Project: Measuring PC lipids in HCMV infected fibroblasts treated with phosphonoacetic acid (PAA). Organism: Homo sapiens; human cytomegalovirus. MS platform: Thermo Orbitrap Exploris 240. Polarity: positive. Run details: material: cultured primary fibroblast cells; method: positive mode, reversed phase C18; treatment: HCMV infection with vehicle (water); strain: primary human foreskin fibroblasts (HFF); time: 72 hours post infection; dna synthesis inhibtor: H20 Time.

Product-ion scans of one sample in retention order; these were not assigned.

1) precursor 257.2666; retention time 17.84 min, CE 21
125.0265/0.01
195.0125/0.02
248.1155/0.01
257.2669/1.00

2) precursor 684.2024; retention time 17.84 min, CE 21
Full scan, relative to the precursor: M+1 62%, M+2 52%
73.0468/0.10
221.0842/0.09
225.0439/0.08
233.2045/0.06
239.0945/0.07
281.0505/0.06
341.0186/0.18
355.0695/0.31
359.0283/0.27
429.0884/0.50
454.4710/0.05
649.9017/0.05
684.2026/1.00

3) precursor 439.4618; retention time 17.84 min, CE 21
52.9486/0.78
53.9029/0.77
62.0041/0.79
164.0811/0.79
337.8420/1.00
357.1462/0.85
366.4114/0.91
370.6535/0.82

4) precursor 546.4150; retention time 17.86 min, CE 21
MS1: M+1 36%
57.9956/0.43
102.1277/0.44
156.1386/1.00
188.0773/0.44
204.0268/0.42
326.2599/0.46

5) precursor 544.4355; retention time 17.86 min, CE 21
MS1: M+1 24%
85.0561/0.68
87.0399/0.62
101.0856/0.61
145.1754/0.68
219.0191/0.66
227.0835/1.00
524.1143/0.66

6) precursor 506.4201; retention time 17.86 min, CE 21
79.0342/0.60
113.9784/0.54
116.1070/1.00
149.1937/0.55
496.0611/0.68

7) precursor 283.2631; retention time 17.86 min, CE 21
89.0597/0.09
102.1277/0.06
128.9661/0.06
149.0465/0.06
283.2630/1.00

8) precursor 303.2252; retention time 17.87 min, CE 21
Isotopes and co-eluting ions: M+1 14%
88.1120/0.17
102.1277/1.00
159.9976/0.06
188.9999/0.07

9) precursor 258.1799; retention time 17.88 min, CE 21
196.0042/0.13
196.0148/0.03
238.9147/0.03
249.2009/0.03
258.1788/1.00

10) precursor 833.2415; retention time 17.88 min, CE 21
151.1647/0.21
172.1698/1.00
183.0909/0.19
202.0898/0.33
378.1692/0.19
685.6627/0.22

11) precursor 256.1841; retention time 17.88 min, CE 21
125.1073/0.01
194.0093/0.04
256.1841/1.00

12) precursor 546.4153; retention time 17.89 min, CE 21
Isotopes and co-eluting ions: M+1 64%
344.6754/0.97
443.0135/0.84
480.7171/0.90
483.5219/0.77
496.8914/1.00

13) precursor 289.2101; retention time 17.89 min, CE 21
55.4593/0.13
66.1713/0.11
67.4276/0.10
72.2075/0.11
88.1120/1.00
211.0500/0.12

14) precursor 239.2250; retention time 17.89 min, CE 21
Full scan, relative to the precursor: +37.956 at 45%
66.8918/0.09
89.0598/0.10
102.1277/1.00
180.9428/0.08

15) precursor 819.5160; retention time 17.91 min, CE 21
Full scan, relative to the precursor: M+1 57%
98.9281/0.93
128.9126/0.77
136.9128/0.82
142.8417/0.82
156.1746/1.00
188.0794/0.78
194.2232/0.75
274.7190/0.72
288.2822/0.80
594.0944/0.83

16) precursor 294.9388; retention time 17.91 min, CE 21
54.8984/0.30
158.9639/1.00
207.1859/0.60
221.1176/0.69

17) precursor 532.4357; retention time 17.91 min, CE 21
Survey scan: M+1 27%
92.0007/0.25
142.1227/1.00
212.1549/0.24
283.8386/0.24
321.8407/0.23
490.1401/0.31

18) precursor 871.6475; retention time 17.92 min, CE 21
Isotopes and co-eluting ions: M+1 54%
119.9696/0.10
158.0768/0.08
209.2011/1.00
274.2489/0.10
393.2545/0.09
464.9091/0.09
546.7938/0.09
724.1429/0.13

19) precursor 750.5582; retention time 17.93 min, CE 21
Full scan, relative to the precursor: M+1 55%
88.1120/1.00
750.5583/0.60

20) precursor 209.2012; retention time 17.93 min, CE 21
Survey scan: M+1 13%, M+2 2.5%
149.0233/0.04
209.2011/1.00

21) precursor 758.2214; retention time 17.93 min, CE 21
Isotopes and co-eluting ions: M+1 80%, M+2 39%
149.0447/0.09
221.0850/0.07
225.0438/0.06
239.0956/0.03
281.0511/0.13
299.0615/0.34
310.9998/0.03
341.0180/0.12
355.0694/0.18
359.0285/0.14
415.0372/0.16
429.0901/0.15
503.1076/0.12
628.0037/0.03
758.2210/1.00

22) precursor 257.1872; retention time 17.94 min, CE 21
58.0514/0.01
60.0765/0.01
143.8434/0.01
160.0757/0.01
172.1730/0.01
177.8383/0.01
194.0092/0.01
195.0127/0.02
257.1875/1.00

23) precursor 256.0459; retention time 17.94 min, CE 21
88.0758/0.09
125.1072/0.11
194.0093/0.61
256.0460/1.00

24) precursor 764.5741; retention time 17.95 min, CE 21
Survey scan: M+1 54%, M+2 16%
102.1276/1.00
764.5737/0.35

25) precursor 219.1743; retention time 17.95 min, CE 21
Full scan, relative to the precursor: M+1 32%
48.9481/0.02
127.0464/0.02
139.8558/0.02
141.8451/0.02
149.9496/0.02
212.7601/0.02
219.1742/1.00

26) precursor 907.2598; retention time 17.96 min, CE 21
144.1893/0.19
186.0900/0.19
203.0849/0.74
240.8479/0.18
534.2635/0.18
907.2563/1.00

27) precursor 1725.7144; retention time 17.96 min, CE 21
157.4001/0.44
165.3234/0.38
217.8161/0.40
221.0713/0.45
223.2764/0.39
228.7483/0.38
249.3306/0.36
276.5868/0.39
296.1524/0.40
371.7887/0.43
377.0110/0.57
768.0629/0.50
876.8545/0.44
937.2974/0.41
1001.6470/0.40
1030.2592/0.44
1078.2344/0.47
1189.1372/0.45
1257.9078/0.45
1438.7848/0.48
1528.3027/0.44
1697.2108/1.00

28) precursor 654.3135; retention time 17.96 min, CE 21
88.1120/1.00
89.1156/0.15
257.7689/0.14
338.9446/0.16
426.9011/0.19
625.1169/0.19

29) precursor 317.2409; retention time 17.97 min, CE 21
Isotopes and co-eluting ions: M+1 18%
50.3375/0.07
56.2190/0.07
57.6747/0.08
69.4914/0.07
78.6992/0.08
80.7157/0.08
102.1277/1.00
116.4760/0.07
211.6421/0.08

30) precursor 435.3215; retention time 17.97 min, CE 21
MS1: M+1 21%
62.9967/0.22
76.9225/0.24
94.9773/0.25
128.1194/0.20
435.3245/1.00

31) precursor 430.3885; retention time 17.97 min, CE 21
60.0809/0.27
64.9775/0.23
98.9840/0.08
102.8889/0.10
102.9300/0.07
107.0450/0.09
130.0797/0.11
158.9640/1.00
203.0851/0.39
311.2939/0.10
360.0283/0.10
430.3911/0.09

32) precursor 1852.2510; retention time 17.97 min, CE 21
151.4496/0.75
152.6652/0.99
153.4080/0.78
181.4327/0.87
198.5667/0.84
223.6075/0.74
224.9914/0.92
340.0454/0.82
415.3792/0.81
853.2842/1.00
1146.2925/0.86
1490.4224/0.89

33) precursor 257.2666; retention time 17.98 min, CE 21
64.9868/0.01
195.0126/0.03
196.0053/0.01
222.8299/0.01
227.2005/0.01
230.0544/0.01
230.8699/0.01
242.8198/0.01
257.2669/1.00

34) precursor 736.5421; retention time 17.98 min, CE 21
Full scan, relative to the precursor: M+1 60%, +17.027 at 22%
143.0957/0.03
167.8976/0.03
363.6806/0.03
495.2673/0.06
551.3275/0.10
607.3896/0.15
663.4514/0.17
665.6208/0.03
736.5424/1.00

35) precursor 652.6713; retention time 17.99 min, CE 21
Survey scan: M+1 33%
88.1120/1.00
89.1154/0.23
91.9587/0.13
112.9140/0.12
161.8700/0.13
163.0177/0.14
198.0844/0.14
533.0012/0.15

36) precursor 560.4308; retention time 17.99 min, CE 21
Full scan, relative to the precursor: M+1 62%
104.0354/0.43
170.1540/1.00
206.7689/0.45
248.8845/0.49
273.3007/0.50

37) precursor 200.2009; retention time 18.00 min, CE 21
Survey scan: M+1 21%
140.1433/0.33
200.2008/1.00

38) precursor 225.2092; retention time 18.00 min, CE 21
88.1122/0.18
100.1120/0.82
102.1277/1.00

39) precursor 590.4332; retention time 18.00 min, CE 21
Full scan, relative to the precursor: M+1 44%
77.0296/0.17
102.1276/1.00
114.0037/0.15
278.2770/0.16
316.8019/0.17
344.8152/0.17
527.5825/0.21
533.0224/0.19
590.4280/0.45

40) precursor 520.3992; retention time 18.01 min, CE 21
67.9726/1.00
69.0212/1.00
101.9954/0.93
302.0627/0.97
384.9614/0.83
399.1783/0.98
422.7868/0.91

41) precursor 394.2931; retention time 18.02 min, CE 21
50.0277/0.42
60.0808/0.44
86.1028/0.54
150.0268/0.59
209.1171/1.00
215.2122/0.52
268.7311/0.43
271.3255/0.49
301.8709/0.41
394.2982/0.48

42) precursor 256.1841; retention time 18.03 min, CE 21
88.0757/0.01
194.0091/0.05
203.0853/0.01
256.1840/1.00

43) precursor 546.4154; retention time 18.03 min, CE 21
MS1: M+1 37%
59.5739/0.26
62.5918/0.28
74.4943/0.28
79.5429/0.23
89.5674/0.26
114.6524/0.28
125.5615/0.27
156.1385/1.00
194.5440/0.31
395.5495/0.25

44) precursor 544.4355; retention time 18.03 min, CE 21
102.1317/0.45
202.0898/0.78
227.0833/1.00
227.2583/0.43

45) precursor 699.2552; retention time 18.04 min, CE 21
82.0123/0.28
240.0471/0.22
295.1034/0.27
296.1025/0.29
487.9046/0.22
615.4946/0.23
699.2554/1.00

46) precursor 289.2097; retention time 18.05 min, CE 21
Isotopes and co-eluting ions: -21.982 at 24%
71.0965/0.09
78.8848/0.10
88.1121/1.00
137.8646/0.10
182.9569/0.10
254.9709/0.13

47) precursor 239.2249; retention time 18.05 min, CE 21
54.9255/0.07
84.9455/0.09
102.1278/1.00
156.0632/0.07

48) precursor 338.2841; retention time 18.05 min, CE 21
97.1011/0.07
119.8780/0.06
256.2635/0.82
303.3049/0.09
321.3156/0.17
338.2862/1.00

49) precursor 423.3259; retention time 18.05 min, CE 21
50.9366/0.06
97.9178/0.06
216.2234/0.06
220.1005/0.06
313.8101/0.06
338.1628/0.06
395.2568/0.07
423.3257/1.00

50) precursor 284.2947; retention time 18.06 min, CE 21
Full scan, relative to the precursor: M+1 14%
284.0558/0.01
284.2946/1.00

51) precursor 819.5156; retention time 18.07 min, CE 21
90.6147/0.52
93.2021/0.54
140.5683/0.63
156.1751/1.00
408.5429/0.59
425.7016/0.53
